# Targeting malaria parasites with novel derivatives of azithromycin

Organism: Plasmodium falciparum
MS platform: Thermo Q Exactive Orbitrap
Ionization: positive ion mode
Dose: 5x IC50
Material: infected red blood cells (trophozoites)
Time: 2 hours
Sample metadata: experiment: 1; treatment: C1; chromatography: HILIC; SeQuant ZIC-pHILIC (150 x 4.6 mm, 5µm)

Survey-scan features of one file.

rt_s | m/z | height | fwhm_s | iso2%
206 | 453.429 | 2.7e4 | 5 | -
207 | 878.813 | 3.5e4 | 5 | -
208 | 193.095 | 7.2e4 | 5 | -
208 | 226.180 | 7.0e4 | 15 | -
208 | 903.490 | 5.2e4 | 4 | -
208 | 194.118 | 4.5e4 | 29 | -
208 | 843.510 | 4.2e4 | 10 | -
208 | 877.475 | 4.0e4 | 6 | -
208 | 901.476 | 2.8e4 | 5 | -
208 | 877.803 | 2.7e4 | 6 | -
208 | 104.070 | 2.7e4 | 4 | -
208 | 228.123 | 2.5e4 | 6 | -
210 | 85.173 | 1.9e5 | 5 | -
210 | 701.493 | 1.2e5 | 72 | -
210 | 841.496 | 4.8e4 | 7 | -
210 | 365.206 | 4.0e4 | 12 | -
211 | 791.483 | 1.4e5 | 12 | -
211 | 87.615 | 1.1e5 | 5 | -
211 | 85.723 | 4.4e4 | 4 | -
211 | 87.391 | 2.9e4 | 6 | -
212 | 802.556 | 1.0e5 | 10 | -
212 | 87.727 | 7.7e4 | 4 | -
212 | 90.282 | 7.6e4 | 5 | -
212 | 183.065 | 4.9e4 | 6 | -
212 | 88.614 | 4.6e4 | 7 | -
213 | 821.527 | 1.9e5 | 10 | -
213 | 823.541 | 9.4e4 | 8 | -
213 | 591.534 | 5.5e4 | 7 | -
213 | 87.948 | 3.3e4 | 8 | -
214 | 214.091 | 1.8e5 | 16 | -
214 | 625.516 | 1.7e5 | 8 | -
214 | 90.506 | 9.0e4 | 6 | -
214 | 623.502 | 8.5e4 | 8 | -
214 | 847.543 | 7.5e4 | 8 | -
214 | 768.489 | 6.5e4 | 8 | -
214 | 194.084 | 3.9e4 | 8 | -
215 | 761.516 | 2.0e5 | 7 | -
215 | 88.175 | 1.5e5 | 9 | -
215 | 85.284 | 1.3e5 | 9 | -
215 | 817.495 | 1.2e5 | 12 | -
215 | 833.510 | 1.1e5 | 8 | -
215 | 845.526 | 8.8e4 | 8 | -
215 | 597.487 | 8.2e4 | 7 | -
215 | 88.287 | 7.7e4 | 7 | -
215 | 746.500 | 6.7e4 | 4 | -
215 | 88.061 | 6.0e4 | 7 | -
216 | 752.542 | 2.0e5 | 9 | -
216 | 854.572 | 1.3e5 | 7 | -
216 | 573.486 | 1.2e5 | 7 | -
216 | 90.282 | 1.1e5 | 5 | -
216 | 87.392 | 1.1e5 | 6 | -
216 | 87.951 | 1.1e5 | 10 | -
216 | 783.504 | 1.0e5 | 13 | -
216 | 85.060 | 9.0e4 | 8 | -
216 | 549.487 | 7.8e4 | 9 | -
216 | 476.328 | 6.8e4 | 4 | -
216 | 90.393 | 5.8e4 | 5 | -
216 | 85.396 | 3.4e4 | 6 | -
217 | 369.351 | 1.5e5 | 9 | -
217 | 627.532 | 1.4e5 | 11 | -
217 | 902.570 | 8.1e4 | 6 | -
217 | 88.614 | 3.8e4 | 5 | -
217 | 93.173 | 2.6e4 | 6 | -
217 | 832.508 | 1.8e5 | 10 | -
217 | 878.570 | 1.3e5 | 7 | -
217 | 806.491 | 9.4e4 | 6 | -
217 | 90.058 | 9.1e4 | 9 | -
217 | 858.521 | 9.0e4 | 6 | -
217 | 828.538 | 8.6e4 | 6 | -
217 | 758.499 | 8.6e4 | 6 | -
217 | 90.730 | 4.3e4 | 10 | -
217 | 90.170 | 3.3e4 | 6 | -
217 | 563.502 | 3.2e4 | 9 | -
218 | 809.515 | 2.0e5 | 16 | -
218 | 782.495 | 1.8e5 | 8 | -
218 | 904.588 | 1.1e5 | 6 | -
218 | 87.503 | 3.4e4 | 10 | -
219 | 598.540 | 1.5e5 | 6 | -
219 | 692.519 | 1.3e5 | 6 | -
219 | 647.459 | 1.1e5 | 5 | -
219 | 337.274 | 1.1e5 | 6 | -
219 | 882.600 | 1.1e5 | 6 | -
220 | 643.528 | 1.8e5 | 7 | -
220 | 676.549 | 1.8e5 | 9 | -
220 | 678.564 | 1.8e5 | 6 | -
220 | 582.509 | 1.7e5 | 7 | -
220 | 697.365 | 1.6e5 | 6 | -
220 | 626.573 | 1.2e5 | 4 | -
220 | 682.538 | 1.1e5 | 4 | -
220 | 89.842 | 1.0e5 | 3 | -
221 | 688.584 | 1.9e5 | 6 | -
221 | 685.559 | 1.9e5 | 6 | -
221 | 670.467 | 1.6e5 | 6 | -
221 | 617.511 | 1.5e5 | 6 | -
221 | 666.601 | 1.1e5 | 6 | -
222 | 585.240 | 2.1e5 | 5 | -
222 | 475.325 | 1.9e5 | 122 | -
223 | 430.376 | 2.0e5 | 5 | -
223 | 87.287 | 1.9e5 | 5 | -
223 | 90.066 | 1.8e5 | 18 | -
223 | 762.422 | 8.1e4 | 7 | -
225 | 89.618 | 1.1e5 | 5 | -
225 | 87.061 | 1.1e5 | 6 | -
226 | 89.954 | 1.7e5 | 6 | -
227 | 86.727 | 1.6e5 | 6 | -
227 | 90.178 | 1.1e5 | 11 | -
227 | 405.377 | 9.3e4 | 5 | -
230 | 86.727 | 1.7e5 | 5 | -
231 | 184.067 | 2.1e5 | 32 | -
233 | 89.618 | 1.3e5 | 15 | -
235 | 184.074 | 2.0e5 | 16 | -
235 | 92.045 | 1.5e5 | 21 | -
235 | 86.066 | 1.3e5 | 18 | -
236 | 85.101 | 1.8e5 | 5 | -
236 | 190.395 | 1.2e5 | 21 | -
238 | 678.507 | 2.1e5 | 9 | -
240 | 211.109 | 1.9e5 | 9 | -
240 | 217.107 | 1.6e5 | 10 | -
241 | 121.065 | 1.8e5 | 10 | -
243 | 655.510 | 2.0e5 | 12 | -
243 | 313.292 | 2.0e5 | 10 | -
243 | 240.240 | 1.7e5 | 9 | -
243 | 87.076 | 1.1e5 | 5 | -
247 | 373.757 | 1.9e5 | 6 | -
248 | 453.376 | 1.9e5 | 8 | -
248 | 356.279 | 1.8e5 | 201 | -
248 | 786.675 | 1.8e5 | 18 | -
248 | 90.066 | 1.2e5 | 8 | -
249 | 701.498 | 2.1e5 | 6 | -
250 | 379.237 | 2.0e5 | 23 | -
250 | 713.580 | 2.0e5 | 12 | -
250 | 94.180 | 1.0e5 | 6 | -
252 | 732.618 | 2.0e5 | 5 | -
252 | 89.842 | 1.8e5 | 25 | -
252 | 87.063 | 1.8e5 | 20 | -
252 | 184.074 | 1.7e5 | 11 | -
252 | 728.519 | 1.3e5 | 6 | -
253 | 830.565 | 1.9e5 | 27 | -
253 | 105.890 | 1.2e5 | 33 | -
254 | 105.953 | 1.7e5 | 38 | -
257 | 339.345 | 2.1e5 | 8 | -
260 | 508.375 | 1.9e5 | 4 | -
260 | 105.070 | 1.9e5 | 15 | -
260 | 151.096 | 1.6e5 | 12 | -
260 | 228.195 | 1.5e5 | 9 | -
260 | 755.538 | 1.7e5 | 19 | -
260 | 171.113 | 1.3e5 | 8 | -
261 | 391.284 | 1.6e5 | 9 | -
262 | 373.757 | 1.7e5 | 10 | -
262 | 225.188 | 1.4e5 | 9 | -
262 | 85.101 | 1.2e5 | 5 | -
263 | 546.354 | 1.7e5 | 17 | -
263 | 289.293 | 1.6e5 | 15 | -
263 | 304.284 | 1.6e5 | 10 | -
264 | 340.238 | 1.8e5 | 7 | -
264 | 637.560 | 1.6e5 | 19 | -
265 | 234.134 | 1.0e5 | 5 | -
266 | 508.376 | 1.3e5 | 8 | -
269 | 454.296 | 1.3e5 | 7 | -
270 | 691.524 | 1.2e5 | 16 | -
271 | 758.495 | 1.4e5 | 8 | -
272 | 770.566 | 1.4e5 | 10 | -
272 | 731.603 | 1.4e5 | 9 | -
272 | 780.433 | 1.2e5 | 9 | -
272 | 249.184 | 9.0e4 | 9 | -
272 | 86.728 | 8.5e4 | 7 | -
275 | 423.544 | 1.2e5 | 13 | -
275 | 786.675 | 1.0e5 | 6 | -
276 | 1113.846 | 2.0e5 | 8 | -
277 | 193.143 | 1.0e5 | 6 | -
280 | 173.136 | 1.2e5 | 6 | -
280 | 426.322 | 1.2e5 | 5 | -
281 | 249.157 | 9.7e4 | 16 | -
282 | 173.081 | 1.4e5 | 4 | -
282 | 87.735 | 1.2e5 | 18 | -
282 | 361.139 | 1.1e5 | 5 | -
282 | 171.101 | 9.1e4 | 14 | -
282 | 186.124 | 8.0e4 | 9 | -
282 | 727.843 | 2.0e5 | 4 | -
283 | 203.139 | 2.0e5 | 8 | -
283 | 209.165 | 1.1e5 | 8 | -
284 | 285.242 | 2.1e5 | 4 | -
284 | 776.604 | 1.9e5 | 9 | -
284 | 731.603 | 1.6e5 | 14 | -
284 | 240.240 | 7.3e4 | 16 | -
285 | 655.511 | 1.8e5 | 9 | -
285 | 401.341 | 1.8e5 | 31 | -
285 | 315.280 | 1.7e5 | 16 | -
286 | 348.267 | 1.6e5 | 7 | -
287 | 405.376 | 1.9e5 | 5 | -
287 | 417.811 | 8.7e4 | 23 | -
287 | 85.101 | 8.5e4 | 6 | -
287 | 304.256 | 7.9e4 | 11 | -
288 | 643.526 | 9.3e4 | 29 | -
288 | 641.511 | 7.0e4 | 7 | -
288 | 92.045 | 6.0e4 | 13 | -
289 | 195.101 | 1.3e5 | 13 | -
289 | 690.507 | 6.2e4 | 9 | -
290 | 249.185 | 1.8e5 | 15 | -
290 | 637.559 | 1.5e5 | 8 | -
